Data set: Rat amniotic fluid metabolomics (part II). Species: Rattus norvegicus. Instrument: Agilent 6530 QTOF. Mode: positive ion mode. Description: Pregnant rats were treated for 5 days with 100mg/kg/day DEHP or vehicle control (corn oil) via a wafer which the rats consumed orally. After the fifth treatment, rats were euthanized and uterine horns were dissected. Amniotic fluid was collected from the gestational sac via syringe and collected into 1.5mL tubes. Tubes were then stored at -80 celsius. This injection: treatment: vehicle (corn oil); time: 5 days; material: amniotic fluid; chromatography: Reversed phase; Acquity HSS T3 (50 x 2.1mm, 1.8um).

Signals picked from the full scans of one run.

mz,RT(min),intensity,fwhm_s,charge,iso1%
726.509,23.77,4.4e3,4,1,63
318.945,23.77,2.1e3,4,-,-
605.428,23.78,2.4e3,2,-,-
473.352,23.78,1.9e3,6,-,-
229.944,23.79,2.7e3,81,-,-
449.369,23.80,2.7e3,6,-,-
142.033,23.80,2.2e3,5,-,-
421.242,23.80,2.0e3,5,-,-
364.256,23.81,6.1e3,4,2,39
741.553,23.81,3.7e3,4,1,48
421.249,23.81,2.3e3,5,-,-
719.570,23.82,1.2e4,4,1,47
915.739,23.82,1.1e4,3,1,61
263.682,23.82,8.1e3,3,2,47
243.168,23.82,6.0e3,4,-,-
689.558,23.82,4.9e3,5,1,45
492.437,23.82,2.3e3,3,-,-
234.163,23.82,2.0e3,3,-,-
210.150,23.82,4.5e3,3,2,28
531.337,23.82,3.8e3,2,-,-
392.313,23.82,2.6e3,3,-,-
485.347,23.82,1.9e3,5,-,-
169.124,23.83,7.7e3,4,2,23
318.268,23.83,3.1e3,3,-,-
754.537,23.84,6.7e3,4,1,51
502.216,23.84,2.7e3,22,-,-
425.336,23.84,2.3e3,4,-,-
569.384,23.85,7.5e3,3,1,34
754.541,23.85,7.1e3,6,1,48
425.341,23.85,2.1e3,4,-,-
396.746,23.86,6.5e3,4,2,53
647.368,23.86,2.7e3,5,2,64
521.381,23.87,5.4e3,4,1,35
776.523,23.87,3.1e3,4,1,48
423.343,23.87,2.5e3,5,-,-
365.739,23.87,2.2e3,3,2,50
369.763,23.87,1.1e4,3,2,57
453.335,23.87,6.0e3,5,1,34
700.572,23.87,5.6e3,4,1,58
272.944,23.87,2.9e3,5,-,-
692.521,23.87,2.0e3,4,-,-
318.949,23.88,2.8e3,7,-,-
161.971,23.88,2.7e3,12,-,-
168.013,23.88,2.0e3,6,-,-
703.572,23.88,1.9e3,7,-,-
384.746,23.89,8.0e3,5,2,52
730.539,23.89,7.3e3,5,1,48
133.930,23.89,6.3e3,75,-,-
363.305,23.89,4.0e3,4,-,-
365.317,23.90,4.7e3,3,1,34
752.529,23.90,4.0e3,5,-,-
381.313,23.90,2.1e3,4,-,-
286.929,23.90,2.0e3,33,-,-
382.323,23.91,4.5e3,4,-,-
421.756,23.91,2.1e3,7,2,81
394.759,23.92,5.3e3,4,-,-
144.976,23.92,5.3e3,57,-,-
305.016,23.92,2.9e3,5,-,-
205.988,23.92,2.4e3,13,-,-
750.565,23.92,4.2e3,4,1,50
64.016,23.92,3.5e3,12,-,-
772.544,23.92,2.5e3,4,1,49
255.945,23.92,2.3e3,7,-,-
319.200,23.92,2.0e3,5,-,-
272.948,23.93,3.3e3,8,-,-
395.241,23.93,2.9e3,4,-,-
122.977,23.93,2.8e3,75,-,-
295.194,23.93,2.8e3,14,-,-
103.962,23.93,2.3e3,104,-,-
191.022,23.93,2.0e3,14,-,-
105.474,23.93,2.0e3,61,-,-
900.718,23.93,1.9e3,31,-,-
128.978,23.94,2.3e3,29,-,-
827.709,23.95,4.7e3,10,1,64
304.944,23.95,2.5e3,7,-,-
323.225,23.95,2.3e3,8,-,-
409.754,23.97,9.0e3,5,2,53
780.550,23.97,7.8e3,9,1,50
927.740,23.97,9.7e3,31,1,65
799.679,23.97,3.9e3,9,1,62
485.361,23.97,3.3e3,4,1,36
168.016,23.97,2.2e3,61,-,-
202.998,23.97,2.1e3,5,-,-
182.970,23.98,4.6e3,20,-,-
558.487,23.98,3.1e3,3,-,-
447.379,23.98,2.7e3,4,1,41
445.373,23.98,2.6e3,4,1,39
378.748,23.98,2.3e3,4,-,-
100.962,23.99,2.4e3,16,-,-
802.536,24.00,1.1e4,8,1,51
876.544,24.00,2.9e3,2,1,54
740.522,24.00,2.4e3,7,-,-
398.258,24.00,2.2e3,8,-,-
778.534,24.01,9.9e3,10,1,64
783.518,24.01,7.5e3,5,-,-
146.960,24.01,2.8e3,4,-,-
741.528,24.02,4.0e3,5,-,-
776.575,24.02,3.7e3,5,-,-
408.243,24.02,3.2e3,6,-,-
808.518,24.02,3.2e3,6,1,72
407.767,24.02,3.0e3,5,-,-
759.537,24.02,2.7e3,4,2,56
797.485,24.02,2.6e3,4,-,-
414.242,24.02,2.6e3,6,-,-
744.201,24.02,2.5e3,4,3,174
422.231,24.02,2.2e3,4,-,-
805.504,24.02,6.9e3,4,1,62
731.535,24.02,6.8e3,4,2,90
494.685,24.02,6.4e3,4,3,82
799.534,24.02,6.2e3,2,-,-
788.020,24.02,4.4e3,5,-,-
795.513,24.02,4.0e3,5,-,-
751.529,24.02,3.7e3,4,2,86
742.528,24.02,3.4e3,4,1,63
379.251,24.02,2.8e3,8,2,46
762.541,24.02,2.3e3,4,2,53
400.253,24.02,2.3e3,4,-,-
761.526,24.02,2.1e3,4,-,-
783.015,24.02,2.1e3,5,-,-
383.791,24.02,2.0e3,4,2,59
774.527,24.02,2.0e3,3,2,91
753.031,24.02,1.9e3,4,-,-
482.032,24.02,1.9e3,4,3,124
401.765,24.03,1.0e4,5,2,48
381.251,24.03,8.1e3,4,2,43
373.261,24.03,7.3e3,4,-,-
777.518,24.03,4.7e3,4,-,-
784.519,24.03,4.7e3,5,-,-
785.516,24.03,4.6e3,6,-,-
786.530,24.03,4.0e3,5,-,-
855.521,24.03,3.3e3,5,1,71
786.038,24.03,2.9e3,5,-,-
797.495,24.03,2.6e3,4,-,-
723.879,24.03,2.3e3,3,3,105
399.767,24.03,2.2e3,5,-,-
501.346,24.03,2.2e3,3,-,-
791.025,24.04,2.4e3,5,-,-
830.559,24.05,8.4e3,7,1,54
434.762,24.05,6.6e3,4,2,45
789.038,24.05,2.3e3,5,-,-
724.561,24.06,8.5e3,4,-,-
752.525,24.06,5.8e3,7,1,48
724.033,24.07,2.8e3,4,-,-
768.567,24.08,2.4e3,3,1,53
450.303,24.09,3.2e3,4,-,-
725.027,24.09,2.0e3,5,-,-
806.568,24.10,8.6e3,5,1,54
790.511,24.10,6.0e3,3,-,-
787.506,24.10,4.4e3,3,-,-
796.508,24.11,9.2e3,5,1,50
422.762,24.11,9.1e3,4,2,62
786.484,24.11,6.9e3,4,-,-
381.734,24.11,5.5e3,4,2,54
437.726,24.11,4.3e3,4,2,55
726.013,24.11,3.6e3,3,-,-
736.568,24.11,3.2e3,3,1,65
424.731,24.11,3.0e3,4,2,65
382.731,24.11,2.6e3,3,-,-
779.538,24.12,3.5e3,6,-,-
766.534,24.12,2.4e3,5,1,60
185.109,24.13,5.3e3,5,-,-
397.756,24.13,3.8e3,13,-,-
398.252,24.13,2.4e3,7,-,-
899.710,24.13,2.2e3,10,-,-
854.726,24.14,8.7e3,11,1,30
927.740,24.15,8.6e3,12,1,70
167.068,24.15,4.4e3,5,-,-
182.971,24.15,4.2e3,37,-,-
309.208,24.15,2.2e3,17,-,-
168.015,24.15,2.0e3,32,-,-
751.571,24.16,1.0e4,5,1,50
438.347,24.16,6.5e3,3,1,33
416.364,24.16,3.7e3,4,1,34
849.694,24.16,2.9e3,13,1,73
453.337,24.16,2.3e3,3,-,-
295.196,24.16,2.3e3,11,-,-
318.944,24.16,2.0e3,9,-,-
304.262,24.16,2.0e3,9,-,-
202.997,24.16,2.0e3,20,-,-
323.227,24.16,1.9e3,17,-,-
485.360,24.17,5.1e3,8,1,37
901.726,24.17,3.3e3,17,1,68
481.403,24.17,3.1e3,4,1,43
272.947,24.17,2.9e3,16,-,-
415.357,24.17,2.3e3,4,-,-
178.950,24.17,2.0e3,20,-,-
877.725,24.17,7.8e3,11,1,68
799.677,24.17,5.4e3,14,1,69
445.368,24.17,3.7e3,15,-,-
481.398,24.17,3.4e3,5,1,39
360.323,24.17,2.9e3,10,-,-
827.708,24.18,7.4e3,16,1,63
304.945,24.18,2.2e3,8,-,-
295.192,24.19,2.1e3,10,-,-
469.365,24.20,1.2e4,4,1,36
429.369,24.20,4.4e3,6,1,38
304.940,24.20,2.2e3,6,-,-
117.956,24.21,2.0e3,9,-,-
450.733,24.22,4.6e3,6,2,62
395.234,24.22,3.7e3,8,-,-
